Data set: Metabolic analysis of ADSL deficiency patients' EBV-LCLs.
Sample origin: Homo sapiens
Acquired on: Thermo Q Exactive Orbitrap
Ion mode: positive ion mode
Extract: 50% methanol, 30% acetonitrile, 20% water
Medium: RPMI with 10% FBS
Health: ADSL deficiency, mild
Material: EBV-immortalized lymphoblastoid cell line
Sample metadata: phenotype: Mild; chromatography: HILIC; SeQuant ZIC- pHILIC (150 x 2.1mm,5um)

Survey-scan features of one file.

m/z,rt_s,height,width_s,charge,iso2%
254.045,660,1.4e5,5,-,-
172.110,660,1.1e5,8,-,-
177.055,660,1.0e5,11,-,-
116.034,662,5.2e5,9,-,-
279.159,662,3.5e5,21,-,-
190.127,662,3.3e5,47,-,-
346.032,662,2.6e5,15,-,-
74.024,662,1.9e5,6,-,-
98.984,663,8.7e5,6,-,-
162.076,663,7.6e5,10,-,-
144.066,663,2.7e5,10,-,-
383.057,663,1.5e5,8,-,-
159.076,664,9.4e5,10,-,-
361.075,664,6.7e5,9,-,-
473.138,664,6.0e5,6,-,-
264.055,664,4.8e5,20,-,-
513.139,664,3.3e5,7,-,-
638.193,665,4.0e5,9,-,-
399.075,665,3.4e5,9,-,-
234.019,665,1.8e5,6,-,-
184.279,667,3.6e5,14,-,-
491.157,667,3.1e5,8,-,-
80.973,667,2.4e5,15,-,-
428.179,667,1.8e5,10,-,-
377.150,668,5.6e5,10,-,-
97.991,668,5.1e5,69,-,-
184.276,668,3.7e5,14,-,-
361.090,668,2.3e5,13,-,-
531.136,668,2.2e5,15,-,-
476.306,668,2.2e5,9,-,-
91.980,668,1.1e5,16,-,-
449.088,669,7.6e5,9,-,-
86.096,669,6.9e5,8,-,-
183.468,669,4.6e5,11,2,-
336.577,669,3.7e5,10,-,-
184.681,669,3.4e5,10,-,-
71.072,669,2.3e5,11,-,-
572.187,670,7.8e5,6,-,-
297.588,670,6.7e5,10,-,-
183.870,670,4.6e5,13,-,-
242.126,670,3.2e5,16,-,-
178.024,670,3.1e5,11,-,-
560.216,670,1.7e5,5,-,-
166.026,672,8.0e5,14,-,-
140.011,672,6.3e5,11,-,-
251.185,672,4.9e5,419,-,-
119.118,672,3.4e5,11,-,-
143.118,672,3.0e5,153,-,-
222.029,673,7.6e5,19,-,-
184.055,673,6.8e5,8,-,-
495.120,673,5.6e5,11,-,-
308.579,673,4.7e5,9,-,-
212.085,673,4.2e5,52,-,-
340.028,673,3.8e5,8,-,-
86.095,673,3.2e5,13,-,-
399.132,673,3.2e5,6,-,-
405.096,673,3.0e5,5,-,-
101.073,673,1.5e5,13,-,-
208.060,673,1.3e5,11,-,-
184.145,674,8.9e5,20,-,-
433.117,674,3.2e5,8,-,-
411.103,674,3.1e5,14,-,-
186.053,674,2.3e5,5,-,-
311.599,675,2.7e5,8,-,-
332.562,675,2.6e5,5,-,-
306.075,675,1.3e5,5,-,-
124.089,675,1.1e5,8,-,-
384.115,677,8.4e5,10,-,-
98.984,677,8.0e5,10,-,-
656.253,677,5.6e5,10,1,-
97.040,677,3.5e5,5,-,-
270.148,677,3.3e5,10,-,-
315.158,678,6.0e5,21,-,-
360.150,678,3.1e5,9,-,-
152.047,678,2.8e5,403,-,-
423.182,678,2.4e5,8,-,-
215.125,678,1.9e5,5,-,-
559.157,678,1.8e5,9,-,-
343.122,678,1.0e5,9,-,-
83.062,678,8.6e4,10,-,-
427.154,679,3.4e5,8,-,-
365.105,679,3.1e5,13,-,-
336.140,679,2.5e5,11,-,-
212.126,679,1.9e5,14,-,-
438.379,679,1.8e5,139,-,-
106.086,679,1.7e5,74,-,-
146.092,679,1.6e5,54,-,-
321.140,681,9.4e5,10,1,-
212.063,681,2.7e5,9,-,-
461.139,681,2.3e5,15,-,-
215.094,681,2.3e5,14,-,-
424.363,681,1.3e5,9,-,-
333.169,681,1.2e5,16,-,-
88.076,682,9.3e5,9,-,-
576.193,682,3.5e5,8,-,-
192.032,682,2.0e5,9,-,-
90.055,682,2.0e5,34,-,-
151.123,682,1.9e5,75,-,-
187.108,682,1.8e5,391,-,-
134.081,682,1.7e5,20,-,-
198.124,682,1.6e5,48,-,-
248.170,682,1.5e5,48,-,-
74.060,682,1.3e5,10,-,-
352.055,682,1.2e5,11,-,-
432.068,682,8.7e4,6,-,-
339.621,683,2.4e5,14,-,-
245.150,683,2.1e5,56,-,-
236.081,683,1.5e5,34,-,-
334.002,684,1.9e5,16,-,-
383.218,684,1.4e5,18,-,-
174.087,684,9.1e4,16,-,-
316.162,684,8.3e4,6,-,-
231.098,686,9.0e5,10,1,-
156.077,686,4.9e5,24,-,-
313.176,686,2.2e5,395,-,-
256.059,686,1.2e5,16,-,-
220.118,686,1.0e5,30,-,-
158.173,686,9.2e4,44,-,-
358.050,686,8.1e4,6,-,-
276.119,687,5.4e5,10,1,-
190.127,687,2.3e5,133,-,-
110.071,687,1.6e5,51,-,-
271.166,687,1.0e5,30,-,-
225.123,687,9.7e4,33,-,-
232.118,687,9.2e4,21,-,-
178.108,687,8.6e4,20,-,-
212.033,687,7.9e4,9,-,-
239.148,688,1.9e5,406,-,-
139.050,688,1.4e5,14,-,-
136.950,688,8.8e4,9,-,-
274.910,689,1.3e5,15,-,-
256.175,689,1.2e5,62,-,-
205.118,689,1.2e5,57,-,-
426.047,689,8.6e4,8,-,-
309.138,689,8.5e4,13,-,-
234.040,689,8.2e4,14,-,-
151.032,691,1.5e5,18,-,-
131.082,691,1.3e5,66,-,-
237.170,691,1.1e5,61,-,-
232.040,691,1.0e5,39,-,-
155.082,691,9.3e4,53,-,-
164.981,691,8.1e4,39,-,-
88.076,692,8.9e5,18,-,-
489.115,692,8.3e5,10,1,-
162.984,692,1.1e5,43,-,-
280.165,692,1.1e5,54,-,-
369.007,692,1.1e5,9,-,-
296.918,692,8.2e4,18,-,-
242.138,692,7.9e4,8,-,-
325.043,693,5.2e5,10,-,-
191.066,693,1.2e5,11,-,-
347.025,693,8.2e4,11,-,-
560.079,694,2.9e5,11,-,-
112.051,694,2.4e5,29,-,-
144.085,694,1.9e5,102,-,-
276.107,694,9.8e4,32,-,-
95.024,694,8.2e4,11,-,-
105.042,696,3.0e5,40,-,-
364.342,696,8.4e4,10,-,-
431.073,697,2.0e5,10,-,-
244.079,698,4.7e5,15,-,-
298.097,698,1.9e5,29,-,-
234.065,698,1.4e5,34,-,-
350.326,698,1.3e5,134,-,-
425.044,698,1.3e5,21,-,-
250.093,698,1.1e5,14,-,-
212.066,698,1.1e5,6,-,-
293.084,698,9.2e4,9,-,-
275.104,699,6.8e5,39,-,-
126.055,699,3.2e5,317,-,-
301.071,699,9.5e4,10,-,-
140.021,699,9.3e4,39,-,-
136.097,699,8.1e4,9,-,-
225.085,699,7.9e4,11,-,-
203.053,701,6.5e5,13,-,-
520.332,701,1.0e5,16,-,-
235.154,701,9.1e4,58,-,-
193.095,702,7.0e5,16,-,-
138.055,702,7.0e5,11,-,-
652.053,702,4.8e5,11,1,-
405.199,702,3.6e5,42,1,-
144.066,702,2.9e5,11,-,-
674.034,702,2.6e5,13,-,-
157.097,702,2.4e5,53,-,-
426.991,702,1.0e5,8,-,-
187.080,702,1.0e5,9,-,-
86.096,702,9.7e4,34,-,-
209.069,702,9.5e4,15,-,-
226.107,702,8.6e4,91,-,-
423.183,702,8.1e4,15,-,-
107.060,702,8.1e4,18,-,-
210.113,702,7.9e4,19,-,-
422.036,703,5.8e5,10,-,-
212.106,703,3.7e5,28,-,-
129.066,703,3.2e5,53,-,-
162.113,703,2.9e5,5,-,-
405.009,703,2.6e5,9,-,-
169.058,703,2.4e5,10,-,-
225.135,703,2.3e5,75,-,-
114.066,703,2.2e5,28,-,-
